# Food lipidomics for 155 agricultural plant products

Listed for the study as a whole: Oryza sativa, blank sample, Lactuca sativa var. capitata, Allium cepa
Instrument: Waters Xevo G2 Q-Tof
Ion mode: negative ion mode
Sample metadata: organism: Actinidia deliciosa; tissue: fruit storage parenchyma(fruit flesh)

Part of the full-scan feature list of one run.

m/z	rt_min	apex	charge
142.887	5.01	2.8e2	-
144.923	5.01	2.2e2	-
116.929	5.01	2.1e2	-
701.505	5.01	2.0e2	-
783.581	5.01	1.2e2	-
858.630	5.01	2.4e2	-
962.688	5.01	1.9e2	-
849.601	5.02	2.6e2	-
828.567	5.02	4.5e2	1
822.563	5.02	3.1e2	-
107.026	5.02	2.4e2	-
1008.513	5.02	1.9e2	-
913.672	5.02	1.7e2	-
877.671	5.03	3.4e2	-
322.708	5.03	3.1e2	-
802.569	5.03	1.4e2	-
299.206	5.03	2.9e2	-
943.665	5.03	2.0e2	-
842.609	5.03	1.6e2	-
926.634	5.04	5.0e2	-
830.665	5.04	4.8e2	-
1006.532	5.04	3.1e2	-
986.682	5.04	1.6e2	-
101.935	5.04	1.4e2	-
840.578	5.04	1.3e2	-
804.571	5.04	3.0e2	-
1020.678	5.04	4.7e2	-
187.942	5.04	2.1e2	-
916.682	5.04	1.9e2	-
946.585	5.05	3.7e2	-
102.934	5.05	2.0e2	-
930.591	5.05	1.4e2	-
834.613	5.05	4.8e2	-
694.459	5.05	3.1e2	-
130.042	5.05	2.9e2	-
900.689	5.05	2.1e2	-
1006.514	5.05	1.8e2	-
167.879	5.05	1.5e2	-
782.571	5.06	4.8e2	1
182.838	5.06	4.6e2	-
